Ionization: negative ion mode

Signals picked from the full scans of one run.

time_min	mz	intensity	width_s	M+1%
0.89	162.954	2.6e3	22	-
1.10	160.957	4.0e3	242	8
2.84	162.954	2.8e3	159	-
3.80	264.968	3.1e3	221	13
4.22	207.060	3.2e3	64	-
4.27	266.965	2.2e3	207	-
4.38	222.956	1.9e3	102	-
4.49	162.954	2.4e3	55	-
4.67	690.046	8.0e3	21	-
4.70	454.928	1.2e4	23	49
4.70	568.909	9.5e3	19	55
4.70	648.888	8.2e3	19	-
4.70	646.892	7.2e3	15	-
4.70	476.919	6.7e3	19	-
4.70	771.872	5.2e3	9	-
4.70	682.891	5.0e3	17	-
4.70	543.912	4.7e3	7	-
4.70	650.884	4.6e3	9	-
4.70	336.937	3.2e3	7	-
4.72	561.908	1.4e4	21	-
4.72	654.896	1.2e4	10	67
4.72	540.913	1.1e4	21	55
4.72	262.931	9.8e3	19	-
4.72	498.942	5.0e3	7	-
4.72	692.862	2.8e3	10	-
4.74	1016.838	8.5e3	8	78
4.74	762.873	8.4e3	12	-
4.74	647.892	8.2e3	8	-
4.74	887.858	6.7e3	11	103
4.74	657.894	6.3e3	17	-
4.74	360.941	6.3e3	19	-
4.74	755.831	5.9e3	14	-
4.74	1044.832	5.8e3	9	-
4.74	754.830	5.7e3	15	-
4.74	770.876	5.0e3	15	-
4.74	758.826	4.8e3	12	-
4.74	675.392	4.7e3	8	-
4.74	768.880	4.6e3	17	-
4.77	817.869	1.3e4	12	-
4.77	818.867	1.2e4	11	62
4.77	559.912	1.2e4	14	-
4.77	901.858	8.1e3	12	93
4.77	276.955	7.8e3	12	-
4.77	244.964	7.5e3	15	-
4.77	933.848	6.7e3	6	-
4.77	729.384	6.6e3	9	-
4.77	1045.829	6.3e3	9	82
4.77	1074.830	6.2e3	11	-
4.77	814.872	6.2e3	11	-
4.77	679.882	6.0e3	15	-
4.77	959.348	5.8e3	9	-
4.77	769.879	5.7e3	11	-
4.77	658.894	5.4e3	17	-
4.77	757.828	4.8e3	15	-
4.77	817.369	4.8e3	9	-
4.77	166.975	4.7e3	11	-
4.77	715.887	3.6e3	12	-
4.77	500.936	2.6e3	17	-
4.79	959.847	1.4e4	11	94
4.79	845.365	1.2e4	8	60
4.79	773.875	1.2e4	9	86
4.79	193.470	1.1e4	14	-
4.79	731.383	1.1e4	11	65
4.79	617.401	9.2e3	7	-
4.79	956.847	9.1e3	8	-
4.79	957.848	8.9e3	11	-
4.79	759.879	7.4e3	11	-
4.79	1072.831	7.4e3	11	-
4.79	789.374	7.2e3	9	-
4.79	717.384	6.8e3	7	-
4.79	684.889	6.5e3	17	-
4.79	818.368	5.6e3	11	-
4.79	264.928	5.5e3	17	-
4.79	559.412	5.5e3	9	-
4.79	786.376	5.4e3	7	-
4.79	764.869	5.1e3	15	-
4.79	793.866	4.8e3	12	-
4.79	716.881	4.7e3	17	-
4.79	958.347	4.6e3	11	-
4.79	661.390	4.0e3	7	-
4.81	250.461	1.1e4	12	44
4.81	616.403	1.1e4	9	-
4.81	903.856	9.1e3	11	82
4.81	772.877	8.6e3	12	88
4.81	672.393	8.1e3	9	-
4.81	680.880	6.9e3	11	-
4.81	794.865	6.6e3	7	82
4.81	681.882	6.1e3	9	-
4.81	763.874	6.1e3	8	-
4.81	623.888	5.5e3	5	-
4.81	251.460	5.5e3	12	-
4.81	945.850	5.4e3	8	-
4.81	601.904	5.2e3	11	63
4.81	137.479	5.0e3	12	-
4.81	659.896	5.0e3	11	-
4.81	929.855	4.8e3	8	-
4.81	649.890	4.8e3	19	-
4.81	758.879	4.8e3	9	-
4.81	136.980	4.6e3	12	-
4.81	128.981	4.6e3	14	-
4.81	645.899	4.6e3	12	-
4.81	1017.338	4.6e3	5	144
4.81	882.854	4.3e3	9	-
4.81	615.403	3.9e3	11	-
4.81	376.912	3.8e3	17	-
4.81	488.903	3.3e3	8	-
4.83	390.935	1.4e4	12	-
4.83	604.882	1.2e4	10	49
4.83	760.875	9.5e3	14	69
4.83	930.851	9.4e3	11	-
4.83	852.354	8.9e3	5	87
4.83	815.872	8.9e3	12	-
4.83	860.840	8.9e3	8	48
4.83	1073.829	8.6e3	9	-
4.83	859.842	7.7e3	8	-
4.83	737.873	7.4e3	11	108
4.83	718.863	7.3e3	12	67
4.83	1015.837	6.4e3	5	-
4.83	829.868	6.3e3	11	94
4.83	644.898	6.3e3	11	-
4.83	426.921	6.2e3	12	-
4.83	858.841	6.0e3	7	-
4.83	246.960	5.9e3	23	-
4.83	874.858	5.7e3	12	-
4.83	910.848	5.6e3	7	-
4.83	886.854	5.3e3	8	-
4.83	792.868	5.1e3	12	-
4.83	717.866	5.0e3	5	-
4.83	820.868	4.5e3	12	-
4.83	691.867	4.5e3	10	-
4.83	691.048	4.4e3	19	-
4.83	194.470	4.1e3	12	-
4.83	735.873	3.5e3	12	-
4.83	646.857	3.2e3	8	-
4.85	603.886	1.4e4	8	-
4.85	931.850	9.0e3	12	-
4.85	932.850	8.6e3	14	-
4.85	756.829	8.5e3	15	-
4.85	796.861	7.1e3	5	-
4.85	532.877	6.6e3	10	-
4.85	290.935	5.0e3	13	-
4.85	358.945	5.0e3	12	-
4.85	620.859	4.4e3	6	-
4.88	692.861	5.9e3	6	-
4.88	540.866	2.5e3	7	-
4.88	504.899	1.9e3	9	-
4.90	447.925	8.8e3	23	-
4.90	576.884	5.1e3	17	-
4.92	340.947	1.0e4	11	-
4.92	578.880	5.1e3	8	-
4.92	584.886	3.5e3	11	-
4.95	334.940	1.3e4	15	-
4.95	226.966	4.6e3	11	-
4.95	622.886	3.8e3	8	-
4.95	336.937	3.3e3	11	-
4.95	463.087	1.8e3	11	-
4.99	400.931	4.4e3	7	-
4.99	402.928	3.3e3	13	-
4.99	508.905	3.2e3	10	-
4.99	530.072	2.5e3	7	-
5.03	865.303	3.0e3	17	37
5.03	348.921	2.4e3	15	-
5.03	943.317	2.3e3	13	-
5.03	918.779	1.9e3	11	-
5.08	1145.696	1.4e4	19	70
5.08	286.950	6.5e3	15	-
5.08	416.091	5.3e3	21	-
5.08	905.300	4.2e3	13	-
5.08	462.912	3.2e3	10	-
5.08	568.074	3.1e3	13	-
5.08	207.060	2.6e3	17	-
5.08	727.386	2.6e3	15	-
5.08	590.056	2.1e3	13	-
5.08	697.216	2.0e3	13	-
5.08	266.965	2.0e3	18	-
5.08	162.954	2.0e3	18	-
5.08	440.930	2.0e3	15	-
5.08	222.957	1.9e3	13	-
5.08	649.369	1.6e3	11	-
5.08	356.935	1.6e3	13	-
5.12	803.759	1.4e4	10	58
5.12	1213.684	6.0e3	10	-
5.12	394.109	5.6e3	17	25
5.12	380.130	4.3e3	15	-
5.12	288.947	4.2e3	15	-
5.12	160.957	3.7e3	15	-
5.12	264.968	3.2e3	17	-
5.12	307.152	2.7e3	10	-
5.12	460.915	2.6e3	13	-
5.12	291.029	2.5e3	10	-
5.12	354.938	2.3e3	13	-
5.12	570.071	2.1e3	15	-
5.20	154.062	7.8e3	9	-
5.24	222.050	9.7e3	11	-
5.27	641.859	1.4e4	10	-
5.27	238.024	1.3e4	11	-
5.27	321.985	1.2e4	11	-
5.27	725.820	9.6e3	11	-
5.27	557.896	9.0e3	7	-
5.27	668.768	8.9e3	14	-
5.27	348.896	8.6e3	16	-
5.27	473.935	8.5e3	7	-
5.27	549.054	8.3e3	12	-
5.27	622.945	6.5e3	10	-
5.27	264.935	6.4e3	11	-
5.27	304.921	4.4e3	9	-
5.30	432.858	1.2e4	17	-
5.30	489.908	9.6e3	10	-
5.30	584.807	6.7e3	13	-
5.33	624.710	1.1e4	7	-
5.33	282.907	6.4e3	16	-
5.33	638.770	3.7e3	17	-
5.36	302.839	1.3e4	8	-
5.36	556.722	1.2e4	8	-
5.36	890.572	1.2e4	11	-
5.36	708.672	1.1e4	7	-
5.36	573.870	9.5e3	11	-
5.38	770.703	1.3e4	14	-
5.38	196.947	1.2e4	17	-
5.38	554.956	8.3e3	11	-
5.38	713.895	7.2e3	7	-
5.38	825.757	6.6e3	10	-
5.38	620.752	5.7e3	14	-
5.41	625.742	1.4e4	12	-
5.41	1104.553	8.9e3	12	-
5.41	602.779	8.9e3	16	-
5.41	1022.588	8.9e3	12	-
5.41	828.657	8.9e3	6	-
5.41	741.793	8.7e3	10	-
5.41	806.844	6.4e3	11	-
5.41	624.792	5.4e3	6	-
5.43	788.676	1.3e4	12	-
5.43	854.665	1.2e4	14	-
5.43	708.751	1.2e4	7	-
5.43	658.736	1.0e4	11	-
5.43	920.654	8.5e3	13	-
5.43	954.696	8.4e3	7	-
5.43	718.734	8.4e3	6	-
5.45	1003.572	1.4e4	7	70
5.45	792.715	1.3e4	6	-
5.45	758.720	1.3e4	6	72
5.45	1136.598	1.3e4	7	-
5.45	836.694	1.2e4	7	-
5.45	1138.592	1.2e4	7	-
5.45	961.590	1.2e4	7	79
5.45	826.662	1.2e4	10	-
5.45	752.730	1.1e4	13	-
5.45	148.442	9.6e3	13	-
5.45	1204.487	9.1e3	9	-
5.45	911.622	8.8e3	7	-
5.45	590.748	8.5e3	6	-
5.45	675.757	8.5e3	10	-
5.45	804.744	7.7e3	12	-
5.45	888.706	7.0e3	6	-
5.45	794.715	6.0e3	6	-
5.48	956.601	1.3e4	7	-
5.48	468.802	1.3e4	10	-
5.48	190.422	1.2e4	13	-
5.48	1206.488	1.2e4	12	-
5.48	366.868	1.2e4	14	-
5.48	316.366	1.1e4	12	-
5.48	274.384	1.0e4	12	-
5.48	232.403	1.0e4	9	-
5.48	742.697	1.0e4	11	-
5.48	1140.502	9.1e3	9	-
5.48	704.713	8.8e3	9	-
5.48	938.628	7.8e3	14	-
5.48	591.749	7.7e3	12	-
5.48	384.840	7.5e3	10	-
5.48	1080.545	6.8e3	9	-
5.73	132.030	9.8e3	10	-
5.76	156.047	1.1e4	6	-
5.78	146.363	1.2e4	7	-
5.82	605.194	1.4e4	13	-
5.82	408.132	1.3e4	7	-
5.82	244.082	1.2e4	7	-
5.82	649.161	9.7e3	10	-
5.82	391.104	8.9e3	7	-
5.84	587.160	1.3e4	7	-
5.87	189.542	1.1e4	9	-
5.89	477.147	1.2e4	13	-
5.89	690.217	8.0e3	12	-
5.91	332.574	1.4e4	8	-
5.91	165.040	1.3e4	6	-
5.91	527.108	7.9e3	9	-
5.93	237.062	8.7e3	15	-
5.93	417.126	8.5e3	8	-
5.97	112.531	1.1e4	15	-
6.00	662.054	1.3e4	8	-
6.02	610.081	1.2e4	7	-
6.02	269.051	1.0e4	11	-
6.04	161.046	1.3e4	35	-
6.04	221.030	9.7e3	10	-
6.09	185.560	1.3e4	9	-
6.09	713.182	1.2e4	6	-
6.09	542.172	1.0e4	7	-
6.14	649.102	1.1e4	6	-
6.16	369.104	7.5e3	6	-
6.16	556.130	5.4e3	11	-
6.19	373.077	1.1e4	6	-
6.19	433.120	9.9e3	6	-
6.19	349.100	9.0e3	6	-
6.21	295.067	1.2e4	13	-
6.24	242.052	6.3e3	6	-
6.24	371.083	5.8e3	12	-
6.24	533.137	4.3e3	11	-
6.27	721.124	1.3e4	7	-
6.27	705.150	7.5e3	8	-
6.27	524.105	5.4e3	8	-
6.27	261.020	5.1e3	11	-
6.27	865.301	5.0e3	8	-
6.27	649.367	3.5e3	6	-
6.30	239.077	1.3e4	11	-
6.30	685.126	6.8e3	6	-
6.30	193.072	6.5e3	6	-
6.30	269.052	6.0e3	13	-
6.30	281.088	5.5e3	8	-
6.30	572.157	5.1e3	15	-
6.30	619.174	4.3e3	6	-
6.30	309.023	4.0e3	21	-
6.30	160.957	2.4e3	13	-
6.32	669.100	1.0e4	6	-
6.32	373.054	3.6e3	6	-
6.35	668.148	1.2e4	8	35
6.35	161.018	1.0e4	6	-
6.35	220.959	1.0e4	34	-
6.35	546.090	9.4e3	6	-
6.35	348.103	6.4e3	22	-
6.35	443.016	4.7e3	11	-
6.35	1145.693	3.6e3	15	-
6.37	659.170	1.3e4	6	-
6.37	683.074	1.0e4	6	-
6.37	585.109	8.7e3	8	-
6.37	454.121	7.4e3	6	-
6.37	217.036	5.3e3	10	-
6.37	547.082	4.6e3	6	-
6.37	661.112	4.6e3	6	-
6.37	515.163	4.5e3	5	-
6.37	161.515	4.4e3	8	-
6.37	501.078	3.5e3	6	-
6.40	685.095	1.4e4	6	-
6.40	686.087	1.4e4	5	-
6.40	367.089	1.0e4	6	-
6.40	389.071	1.0e4	6	-
6.40	670.194	9.6e3	6	-
6.40	541.053	9.6e3	8	-
6.40	405.045	9.0e3	10	-
6.40	419.051	8.1e3	8	-
6.40	160.542	7.4e3	6	-
6.40	211.001	6.7e3	6	-
6.40	383.084	6.7e3	12	-
6.40	543.050	5.3e3	8	-
6.40	547.153	4.9e3	7	-
6.40	583.094	4.3e3	7	-
6.43	706.124	1.4e4	8	-
6.43	385.099	9.5e3	8	-
6.43	411.079	8.6e3	7	-
6.43	565.082	8.2e3	7	-
6.43	704.170	8.0e3	7	-
6.43	408.057	7.0e3	7	-
6.46	514.063	3.8e3	8	-
6.49	515.057	1.3e4	9	-
6.49	173.009	6.3e3	12	-
6.58	1174.370	1.1e4	6	-
6.58	464.097	6.2e3	6	-
6.60	653.154	9.4e3	15	-
6.63	821.017	3.8e3	12	-
6.66	805.057	1.2e4	17	-
6.66	789.085	7.4e3	11	-
6.66	267.072	4.9e3	9	-
6.68	533.136	1.2e4	20	-
6.68	481.024	7.3e3	9	-
6.68	636.989	5.6e3	19	-
6.68	444.968	5.5e3	19	-
6.68	140.335	4.7e3	8	-
6.68	407.005	4.3e3	15	-
6.71	665.942	1.2e4	24	37
6.71	880.969	1.2e4	24	-
6.71	210.502	1.1e4	20	-
6.71	202.515	1.1e4	26	-
6.71	306.515	1.0e4	11	-
6.71	572.183	8.4e3	14	-
6.71	763.119	7.5e3	19	-
6.71	1035.039	7.5e3	12	-
6.71	806.421	7.1e3	33	-
6.71	317.507	5.0e3	19	-
6.71	625.991	3.7e3	6	-
6.71	538.083	3.5e3	15	-
6.71	635.990	3.4e3	12	-
6.73	841.994	1.2e4	15	-
6.73	649.968	9.5e3	25	-
6.73	1019.066	8.2e3	14	-
6.73	518.979	7.7e3	21	-
6.73	711.009	6.7e3	12	-
6.73	747.146	5.8e3	19	-
6.73	298.529	5.3e3	12	-
6.73	879.953	5.2e3	18	-
6.73	695.034	5.0e3	6	-
6.73	135.010	4.4e3	23	-
6.73	802.166	3.9e3	11	-
